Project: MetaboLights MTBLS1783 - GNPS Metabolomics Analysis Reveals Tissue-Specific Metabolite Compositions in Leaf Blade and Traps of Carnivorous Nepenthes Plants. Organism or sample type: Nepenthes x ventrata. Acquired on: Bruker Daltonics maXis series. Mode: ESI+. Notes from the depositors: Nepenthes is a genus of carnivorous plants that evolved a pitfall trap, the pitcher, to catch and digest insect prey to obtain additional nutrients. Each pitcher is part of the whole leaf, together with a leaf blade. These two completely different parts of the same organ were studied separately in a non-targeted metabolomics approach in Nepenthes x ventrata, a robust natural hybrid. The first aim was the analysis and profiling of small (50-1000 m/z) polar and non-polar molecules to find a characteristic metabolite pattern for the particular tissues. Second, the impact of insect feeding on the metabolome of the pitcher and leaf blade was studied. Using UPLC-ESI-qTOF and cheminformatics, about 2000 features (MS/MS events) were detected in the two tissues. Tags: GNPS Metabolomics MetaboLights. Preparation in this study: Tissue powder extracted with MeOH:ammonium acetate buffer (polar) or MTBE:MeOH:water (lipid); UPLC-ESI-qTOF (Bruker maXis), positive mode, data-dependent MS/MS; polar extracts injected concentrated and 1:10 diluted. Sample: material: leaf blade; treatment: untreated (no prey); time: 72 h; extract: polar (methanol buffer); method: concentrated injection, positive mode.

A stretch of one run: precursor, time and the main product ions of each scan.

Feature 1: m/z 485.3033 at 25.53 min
intense [>50%] | 485.3034
faint [<15%] | 45.0339,73.0261,85.0296,95.0881,115.0343,143.0030,143.9746,145.0372,148.1224,148.9788,166.0031,176.9964,186.1167,186.9697,195.0546,196.0964,203.0104,209.0855,239.0574,266.0760,284.1794,323.1071,359.1462,387.2517,392.1763,397.0617,397.2907

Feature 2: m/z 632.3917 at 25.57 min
intense [>50%] | 336.1237
moderate [15-50%] | 200.0715,337.1304,632.3965
faint [<15%] | 95.0841,136.0838,149.0975,172.0779,225.1480,239.1532,318.1171,321.1055,324.1257,335.3262,336.1924,339.1662,348.2718,354.2745,417.3502,429.1941,441.0703,462.2848,503.2450,551.7793,614.4545,616.3981,617.3953,630.5024

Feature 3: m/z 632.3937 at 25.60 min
intense [>50%] | 336.1232
moderate [15-50%] | 137.0604,200.0708,201.0727,337.1245,632.3976
faint [<15%] | 93.0726,95.0855,122.0186,173.0950,188.0719,235.0826,265.1937,274.1827,284.2682,287.1998,313.2782,318.1100,319.1251,334.1105,336.1620,338.1300,441.3307,442.2388,460.2655,586.4019,616.4011,630.7894

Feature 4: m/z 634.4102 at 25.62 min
intense [>50%] | 336.1230
moderate [15-50%] | 337.1269,632.3951,634.4087
faint [<15%] | 89.0580,139.0774,151.0747,177.0525,195.1433,199.0641,199.8176,200.0700,202.0599,215.1032,235.1171,250.1158,299.0761,308.1348,318.1114,319.1215,338.1315,383.3150,458.2170,559.2313,576.2785,616.4044,617.4059,619.2653

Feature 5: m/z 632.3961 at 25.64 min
intense [>50%] | 336.1228
moderate [15-50%] | 200.0760,337.1281,632.3933
faint [<15%] | 126.1282,137.0588,149.0602,151.0740,164.0684,167.0705,169.0849,176.0741,188.0743,199.1505,201.0732,205.0173,279.0919,308.1243,309.1335,318.1106,320.2494,334.1142,336.8445,487.2887,559.2616,613.0228,614.3771,616.3973

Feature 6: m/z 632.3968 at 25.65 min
intense [>50%] | 336.1243
moderate [15-50%] | 200.0707,337.1272,616.3994,632.3945
faint [<15%] | 64.9521,95.0883,107.0965,120.8431,131.0847,137.0582,151.0773,164.0685,174.0905,177.0547,199.0609,201.0781,226.2145,240.1427,252.1035,290.1181,308.1237,318.1090,334.1125,470.3486,521.5255,617.1167,617.4047

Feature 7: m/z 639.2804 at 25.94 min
intense [>50%] | 420.2326,477.2305,535.2701,622.2787,639.2843
moderate [15-50%] | 421.2350,449.2298,460.2257,465.2251,466.2366,475.2163,476.2142,478.2280,492.2479,503.2504,521.2249,535.2333,536.2513,536.2684,537.2469,547.2455,552.2783,563.2703,565.2471,595.2963,596.2972,621.2760,623.2863

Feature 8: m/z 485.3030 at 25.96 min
intense [>50%] | 485.3054
moderate [15-50%] | 89.0584,203.0105
faint [<15%] | 45.0328,66.0084,93.0689,109.0977,134.0948,145.1434,147.9653,154.9496,173.9657,175.1166,181.1080,183.0221,189.0047,192.9945,207.0644,236.0660,251.1046,269.1201,280.2088,283.1708,284.1783,313.2722,327.1980,409.2741,465.3564

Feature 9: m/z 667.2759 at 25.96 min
intense [>50%] | 549.2520,667.2791
moderate [15-50%] | 479.2054,493.2204,494.2316,495.2338,517.2279,593.2390,608.2578
faint [<15%] | 81.0681,144.0984,175.0771,337.1642,358.1487,435.2101,451.2142,465.1949,476.2276,480.2113,505.1918,515.2151,518.2328,521.2569,548.3845,565.2456,575.2287,594.2457,607.2506

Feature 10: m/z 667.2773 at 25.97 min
intense [>50%] | 593.2446,667.2785
moderate [15-50%] | 479.2142,480.2131,494.2327,517.2250,518.2269,549.2498,550.2499,565.2450,594.2409,607.2516
faint [<15%] | 125.0988,273.1444,434.1946,435.2097,462.7466,463.2346,493.2246,515.2095,519.2398,521.2501,567.2638,575.2249,581.2793,595.2379,608.2530,635.2424

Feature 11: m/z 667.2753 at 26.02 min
intense [>50%] | 517.2242,593.2409,667.2797
moderate [15-50%] | 479.2076,480.2125,494.2286,518.2269,549.2488,550.2537,594.2477,607.2515,608.2513,635.2478
faint [<15%] | 421.2056,435.2186,460.2286,465.2275,491.2515,495.2337,505.1968,515.2077,519.2340,565.2434,575.2244,576.2386,577.2359,581.2717,636.2526

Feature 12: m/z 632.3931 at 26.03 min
intense [>50%] | 336.1228
moderate [15-50%] | 200.0679,337.1281,632.3940
faint [<15%] | 79.0556,81.0678,85.1003,93.0714,105.0669,113.1335,120.9941,133.1036,137.0589,153.0672,186.0869,191.0519,191.1058,201.0746,221.0925,263.2319,334.1879,338.1298,359.1695,360.1420,469.3601,474.2123,492.1996,533.5231

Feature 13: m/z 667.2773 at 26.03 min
intense [>50%] | 667.2759
moderate [15-50%] | 479.2097,494.2292,517.2232,518.2290,549.2521,550.2517,593.2419,594.2426
faint [<15%] | 127.1252,388.3256,465.2248,480.2098,489.2266,493.2357,495.2341,506.1909,519.2325,521.2600,548.2439,565.2490,575.2308,576.2408,580.2638,607.2617,608.2686,609.2551,635.2524

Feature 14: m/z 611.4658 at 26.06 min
intense [>50%] | 611.4646
moderate [15-50%] | 95.0845,133.1002,173.1365
faint [<15%] | 81.0698,91.0553,92.9909,99.0803,111.1218,119.0840,135.1143,145.1039,147.1164,149.0437,161.1322,175.1465,243.2115,259.2039,261.2213,278.1715,284.1063,325.2767,335.2589,337.2769,355.0693,356.0674,400.9862,461.3242

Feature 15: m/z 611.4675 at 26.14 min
intense [>50%] | 611.4656
moderate [15-50%] | 93.0697,95.0848,133.1007,145.1006,173.1324
faint [<15%] | 67.0536,73.0467,81.0693,85.0630,107.0859,119.0874,121.1007,131.0840,135.1160,143.0864,147.1187,157.0988,159.1133,199.1503,213.1616,215.1779,259.2073,273.2256,281.0487,333.2454,335.2694,355.0660

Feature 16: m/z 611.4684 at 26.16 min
intense [>50%] | 611.4684
faint [<15%] | 81.0699,93.0700,105.0703,107.0833,109.1003,111.0820,117.0704,119.0890,121.1003,131.0837,133.0993,135.1177,147.0657,147.1177,149.1315,157.1029,159.1150,171.1183,185.1301,211.1441,221.0801,227.1787,281.0502,299.2426,333.2374,335.2586,355.0679

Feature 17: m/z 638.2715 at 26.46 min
intense [>50%] | 638.2746
moderate [15-50%] | 451.2141,463.2165,490.1977,503.2484,504.2466,506.1950,514.2321,514.7345,521.2383,521.7355,550.7639,552.2740,564.2464,565.2423,575.2399,579.2707,581.2805,582.2829,587.2709
faint [<15%] | 434.2039,507.7314,536.2783,549.2491,550.2567,550.7357,551.2547,595.2681

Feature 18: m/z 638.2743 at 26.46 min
intense [>50%] | 521.2408,638.2746
moderate [15-50%] | 451.2148,460.2331,465.2289,493.2133,503.2482,505.1959,507.2385,514.2314,521.7406,522.2597,547.2413,550.2607,550.7574,551.2549,552.2787,557.2473,564.2606,564.7507,565.2535,581.2790,582.2842,594.7700,595.2659
faint [<15%] | 522.2316,535.2350,535.2688

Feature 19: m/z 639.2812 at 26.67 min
intense [>50%] | 639.2873
moderate [15-50%] | 149.1358,423.2140,451.2084,465.2232,535.2645
faint [<15%] | 74.0967,107.1079,108.0822,115.0524,135.1150,189.1657,327.2698,407.2115,408.2199,421.2342,437.2411,472.1842,491.2362,503.2516,519.2510,521.2475,550.1816,551.2632,553.2658,565.2491,581.2805,622.2771

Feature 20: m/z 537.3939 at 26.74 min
intense [>50%] | 537.3964
moderate [15-50%] | 282.0495,282.2822
faint [<15%] | 45.0333,71.0900,73.0468,83.0834,88.0752,113.0596,116.0740,133.0483,133.1014,137.0577,165.0767,166.1115,228.2035,239.1407,281.0681,283.2814,299.3125,365.2040,472.8409,496.2593,499.3330,506.1126,521.1543,535.3849,535.4526

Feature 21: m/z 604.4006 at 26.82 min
intense [>50%] | 322.1064,604.4031
moderate [15-50%] | 323.1124
faint [<15%] | 55.0543,57.0317,71.0890,83.0485,90.0325,123.0437,137.0580,142.0793,145.1462,175.0797,179.1788,195.1393,200.0753,201.0713,213.0817,275.2383,287.1583,324.1245,330.1694,336.1216,391.1779,547.2783,570.3852,586.3932,601.5344

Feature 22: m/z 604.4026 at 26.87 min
intense [>50%] | 322.1078,604.4014
faint [<15%] | 79.0542,87.0444,89.0597,120.0902,145.1152,147.8575,149.1330,150.0603,152.0693,184.1201,200.0701,243.2092,249.1864,259.2249,294.1158,307.0883,308.0896,310.1077,329.2213,336.1310,346.3252,504.3109,544.4512,586.3900,587.3880,601.3856

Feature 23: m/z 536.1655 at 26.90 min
intense [>50%] | 149.0450,281.0500,299.0640,503.1039
moderate [15-50%] | 73.0457,91.0584,147.0664,150.0448,167.0548,223.0637,267.0051,283.0534,326.9621,344.9763,359.0275,504.1070,519.1462
faint [<15%] | 148.0681,152.1561,225.0411,227.1996,265.0237,282.0523,282.2863,300.0586,341.0265,505.1026,521.1357

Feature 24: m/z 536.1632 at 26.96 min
intense [>50%] | 147.0648,281.0518
moderate [15-50%] | 73.0464,149.0467,282.0518,299.0625,326.9656,415.0384,503.1082
faint [<15%] | 150.0441,167.0545,189.0730,207.0302,221.0836,223.0667,239.0953,266.9987,283.0511,284.0322,300.0612,301.0607,327.9642,328.9676,341.0156,504.1079,505.1048,519.1405,521.1414

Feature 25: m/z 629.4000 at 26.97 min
intense [>50%] | 629.4053
moderate [15-50%] | 167.0536,334.1051,371.0995
faint [<15%] | 73.0490,99.1216,101.0975,116.0503,118.0548,125.1318,133.0857,139.1133,161.1283,208.0392,209.1166,223.0623,224.0612,225.0398,267.0045,281.0470,285.0063,327.1868,355.0662,367.2362,431.2202,440.3876,474.2663,589.2671

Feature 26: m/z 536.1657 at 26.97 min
intense [>50%] | 281.0503
moderate [15-50%] | 73.0464,147.0654,149.0439,282.0522,299.0608,326.9666,415.0412,503.1086,505.1041
faint [<15%] | 50.9490,91.0566,166.0863,167.0541,177.1295,207.0314,224.0637,237.1296,266.9573,283.0390,300.0662,301.0697,341.0179,359.0258,417.0382,504.1128,519.1359,521.1431

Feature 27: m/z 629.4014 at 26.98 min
intense [>50%] | 629.4038
faint [<15%] | 57.0688,73.0473,95.0863,105.0709,109.0991,113.0602,133.0861,135.1143,149.1107,149.1367,155.1092,204.1494,207.8930,209.1138,223.0604,224.0580,225.0581,263.2004,268.9976,285.0085,299.0677,354.3069,355.0773,371.1068,373.0945,567.4608,627.5178

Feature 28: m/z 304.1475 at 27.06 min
intense [>50%] | 237.1199
moderate [15-50%] | 193.0758,200.0839,208.0996,244.1283,258.1266
faint [<15%] | 149.0709,160.0651,175.0806,186.0711,188.2330,191.0644,194.0796,195.0930,199.0839,201.0932,205.0751,207.0713,207.0930,223.1158,235.1281,238.1243,239.1406,249.1236,251.1174,259.1264,274.1363,275.1392

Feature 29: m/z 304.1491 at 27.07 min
intense [>50%] | 237.1201
moderate [15-50%] | 244.1280
faint [<15%] | 136.1544,180.0725,182.0996,186.0678,192.0719,193.0754,194.0840,199.0791,200.0861,201.0907,207.0886,208.0986,214.0828,221.0835,227.1098,230.1289,231.1376,238.1231,239.1363,245.1036,245.1324,249.1491,258.1263,258.2151,265.1322,274.1379

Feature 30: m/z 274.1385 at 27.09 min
intense [>50%] | 237.1218
faint [<15%] | 80.0495,91.0729,118.0629,140.0492,154.0673,154.0945,155.0596,155.0730,157.0793,166.0600,169.0784,176.0604,181.0767,187.0806,193.0756,199.0789,200.1010,204.1762,205.0727,217.0933,223.1270,223.1464,229.9656,236.9452,238.1211,245.1101,271.1122
